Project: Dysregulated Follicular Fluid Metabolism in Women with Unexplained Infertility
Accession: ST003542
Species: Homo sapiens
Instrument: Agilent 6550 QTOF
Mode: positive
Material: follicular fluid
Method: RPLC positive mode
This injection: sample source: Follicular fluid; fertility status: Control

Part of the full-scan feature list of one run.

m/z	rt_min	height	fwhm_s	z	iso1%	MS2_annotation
331.2251	6.39	3.4e5	30	1	20
333.2384	6.39	2.5e4	25	1	21
384.7695	6.39	1.5e4	22	2	55
274.2723	6.50	1.2e5	36	1	15
392.2518	6.50	5.0e4	33	-	-
503.3024	6.50	2.8e4	11	-	-
520.3291	6.50	2.6e4	11	1	29
437.1902	6.50	2.2e4	33	1	28
207.1728	6.50	2.1e4	36	1	16
289.2142	6.50	1.4e4	29	1	22
460.2672	6.57	8.9e5	33	1	27
415.2095	6.57	3.8e5	33	1	24
119.0850	6.57	1.1e5	33	1	11
235.1675	6.57	4.2e4	39	1	20
446.2508	6.57	4.0e4	33	1	26
342.2618	6.57	2.3e4	43	1	22
437.3095	6.57	1.9e4	33	1	37
486.2629	6.57	1.5e4	33	1	27
566.4236	6.62	3.8e4	15	1	31
105.0690	6.62	2.6e4	112	1	9
332.2775	6.62	2.5e4	35	1	20
209.1886	6.62	2.0e4	34	-	-
588.4049	6.62	2.0e4	15	-	-
360.3083	6.68	1.7e5	31	1	20
191.1783	6.68	1.0e5	34	1	14	C14H23+
337.2325	6.68	5.6e4	34	1	20
135.1160	6.68	5.1e4	38	1	12	C10H15+
286.1417	6.68	2.9e4	34	1	20
297.2398	6.68	1.7e4	31	1	24
346.2925	6.68	1.5e4	35	1	20
432.2406	6.74	1.2e5	50	1	23
387.1891	6.74	9.3e4	31	1	19
247.1059	6.74	2.4e4	152	1	20	N-Acetyltryptophan, C13H14N2O3 [M+H]+
564.3547	6.74	2.4e4	10	-	-
547.3286	6.74	2.0e4	10	-	-
188.0692	6.74	1.7e4	152	-	-
201.1006	6.74	1.6e4	61	1	15
123.0796	6.74	1.6e4	78	1	13
448.2300	6.74	1.6e4	46	1	29
220.1316	6.74	1.5e4	17	-	-
249.1834	6.79	2.6e4	41	1	21
343.2927	6.79	1.5e4	27	-	-
200.0361	6.85	1.8e4	161	-	-
272.2567	6.91	4.7e4	31	1	18	C16H34NO2+
404.3344	6.97	9.6e4	28	1	21
608.3810	6.97	1.6e4	10	-	-
288.2884	7.02	2.5e5	42	1	16
381.2587	7.02	7.2e4	28	1	22
368.2770	7.02	2.8e4	42	1	22
341.2661	7.02	1.4e4	31	-	-
317.2444	7.08	2.2e5	47	1	18
337.2123	7.13	3.1e4	44	-	-
414.2368	7.13	1.5e4	35	-	-
315.2304	7.19	3.4e6	55	1	19
297.2198	7.19	3.7e4	59	1	22
344.2773	7.19	1.8e4	43	1	24
109.0644	7.19	1.3e4	76	-	-
149.0229	7.26	5.9e5	40	1	8	C8H5O3+
609.2777	7.26	2.5e5	33	1	31	C33H41N2O9+
279.1575	7.26	2.3e5	37	1	15
301.1394	7.26	2.3e5	33	1	16
360.2881	7.26	7.7e4	89	1	23
121.0279	7.26	5.7e4	40	1	9
428.3129	7.26	1.8e4	33	1	29
324.2151	7.31	2.2e5	37	1	19	C18H30NO4+
205.0850	7.31	9.4e4	37	1	13
163.0377	7.31	1.7e4	37	1	10
579.2882	7.31	1.7e4	33	1	35
414.2981	7.56	2.7e4	31	-	-	C26H40NO3+
462.2968	7.56	2.3e4	38	1	33
432.3093	7.56	1.5e4	35	-	-
370.2927	7.76	6.9e4	41	1	22
255.0820	7.76	1.4e4	61	1	23
384.0799	7.83	4.5e4	158	-	-	Pantoprazole, C16H15F2N3O4S [M+H]+
302.3034	7.83	2.2e4	46	1	18
371.3230	7.89	1.4e4	38	-	-
118.0855	8.11	6.4e4	151	-	-
143.0007	8.11	1.9e4	159	-	-
271.2039	8.11	1.6e4	54	1	22
357.2760	8.11	1.5e4	29	-	-
295.2245	8.17	1.4e4	41	-	-
277.2144	8.17	1.4e4	42	1	23
468.3053	8.26	5.0e4	40	1	23	LPC 14:0, C22H46NO7P [M+H]+
372.3085	8.26	1.5e4	46	1	25
316.3192	8.32	1.4e5	36	1	20
342.2979	8.32	1.3e4	37	-	-
239.1045	8.45	8.2e4	52	1	10
415.3176	8.54	2.6e4	41	-	-
478.3852	8.54	2.1e4	26	1	27
344.3132	8.54	1.9e4	44	1	22
413.3022	8.54	1.7e4	39	1	39
494.3215	8.58	2.1e5	32	1	22
431.3125	8.58	3.3e4	22	1	36
398.3232	8.58	2.8e4	32	-	-
478.2899	8.58	2.6e4	27	1	28
583.2508	8.58	1.9e4	88	1	38
476.3698	8.58	1.4e4	22	1	36
482.3212	8.66	4.4e4	26	1	27
228.2308	8.66	4.0e4	31	1	15
502.2909	8.66	3.1e4	29	1	28
280.2616	8.66	1.4e4	29	-	-
532.3800	8.66	1.4e4	29	1	41
330.3341	8.70	1.7e4	31	1	25
520.3374	8.77	4.3e6	30	1	27	LPC 18:2, C26H50NO7P [M+H]+
542.3188	8.77	1.8e5	33	1	26	C26H50NNaO7P+
566.3179	8.77	6.5e4	33	1	29
502.3237	8.77	2.1e4	29	-	-
576.4060	8.77	1.8e4	31	1	37
454.2900	8.77	1.7e4	31	1	28
360.3058	8.77	1.4e4	34	1	23
544.3371	8.84	1.7e6	33	1	29	LPC 20:4, C28H50NO7P [M+H]+
184.0721	8.84	5.6e4	41	1	6
620.4320	8.84	2.0e4	26	1	32
242.2825	8.84	1.4e4	47	1	19
568.3362	8.89	1.7e5	34	1	31
424.3394	8.89	2.3e4	37	1	28
104.1065	8.97	4.8e4	54	1	7
664.4580	8.97	1.8e4	27	1	36
496.3389	9.05	1.0e7	41	1	31	LPC 16:0, C24H50NO7P [M+H]+
991.6682	9.05	2.9e5	23	1	54
478.3260	9.05	7.8e4	33	1	26	C24H49NO6P+
534.2914	9.05	2.1e4	41	1	28
546.3526	9.09	5.7e5	35	1	30	LPC 20:3, C28H52NO7P [M+H]+
282.2776	9.09	1.4e5	33	1	18	C18H36NO+
515.3100	9.09	2.0e4	33	2	57
518.3195	9.14	5.3e5	37	1	28	LPC 16:0, C24H50NO7P [M+Na]+
400.3382	9.14	3.0e4	35	-	-
242.2462	9.14	2.9e4	33	1	15
459.2456	9.14	2.3e4	40	-	-
304.2978	9.14	1.6e4	57	1	24
522.3527	9.22	2.2e6	31	1	25	LPC 18:1, C26H52NO7P [M+H]+
570.3510	9.22	9.8e4	33	1	28	C30H52NO7P [M+H]+
576.2758	9.22	1.8e4	50	1	28
313.2714	9.22	1.7e4	36	1	21
480.3420	9.27	1.0e5	27	1	32	C24H50NO6P [M+H]+
482.3589	9.27	9.4e4	31	1	29	LPC O-16:0, C24H52NO6P [M+H]+
305.2455	9.27	2.4e4	27	1	24
504.3392	9.27	1.6e4	35	-	-
353.2626	9.27	1.4e4	27	1	24
510.3531	9.32	7.7e4	31	1	25
426.3553	9.32	3.9e4	31	1	31
399.3227	9.32	3.1e4	31	-	-
407.2667	9.32	1.8e4	44	1	32
250.0845	9.32	1.4e4	31	1	20
572.3661	9.39	3.9e4	31	1	35
415.2785	9.39	1.7e4	23	1	26
505.3460	9.39	1.5e4	41	-	-
301.1389	9.39	1.5e4	47	-	-
256.2624	9.43	1.5e6	24	1	17
508.3811	9.43	6.9e4	32	-	-
548.3637	9.43	6.1e4	40	1	32
393.2895	9.43	2.2e4	53	1	26
438.3548	9.43	1.9e4	26	-	-
265.2509	9.43	1.7e4	40	1	21
461.3207	9.43	1.4e4	41	1	40
413.3030	9.49	3.1e4	27	1	31
463.3379	9.49	2.4e4	41	1	32
465.3549	9.55	3.1e4	36	1	40
528.4222	9.55	2.9e4	39	-	-
507.3626	9.55	2.8e4	36	-	-
504.4210	9.55	1.6e4	33	-	-
283.2618	9.55	1.4e4	23	-	-
429.3322	9.55	1.4e4	53	-	-
270.3129	9.60	6.4e4	26	1	17
484.3961	9.60	3.6e4	41	1	38
487.3361	9.60	2.8e4	39	1	32
397.3075	9.60	2.6e4	30	1	32
506.3588	9.60	2.2e4	39	-	-
524.3687	9.66	3.5e6	26	1	27	LPC 18:0, C26H54NO7P [M+H]+
510.4119	9.66	1.4e5	35	1	32
604.3065	9.66	1.8e4	29	1	31
552.4212	9.66	1.7e4	45	-	-
494.3829	9.66	1.4e4	26	1	37
270.2777	9.72	1.6e5	39	1	17
310.3084	9.72	9.3e4	29	1	23
486.4121	9.72	7.2e4	25	1	34
498.4117	9.72	5.7e4	29	1	29
554.4372	9.72	3.6e4	42	1	36
550.3804	9.72	3.0e4	25	1	45
578.4370	9.72	1.9e4	29	1	41
598.4633	9.72	1.4e4	47	-	-
512.4278	9.76	2.0e5	29	1	28
536.4269	9.76	1.1e5	25	1	42
312.3238	9.76	7.0e4	48	1	20
467.3707	9.76	4.2e4	32	-	-
489.3520	9.76	4.0e4	37	1	32
556.4526	9.76	3.7e4	31	-	-
532.4526	9.76	3.3e4	25	-	-
509.3822	9.76	3.3e4	42	-	-
440.4063	9.76	2.6e4	25	1	31
473.3579	9.76	2.1e4	46	1	36
533.3787	9.76	2.0e4	38	-	-
513.3514	9.76	1.5e4	35	1	43
468.3967	9.76	1.4e4	30	-	-
582.4684	9.82	6.3e4	34	1	33
580.4527	9.82	4.3e4	30	1	36
223.1676	9.82	3.8e4	40	1	18	C14H23O2+
500.4266	9.82	3.5e4	25	1	39
600.4783	9.82	1.7e4	34	1	35
332.3286	9.82	1.3e4	30	1	29
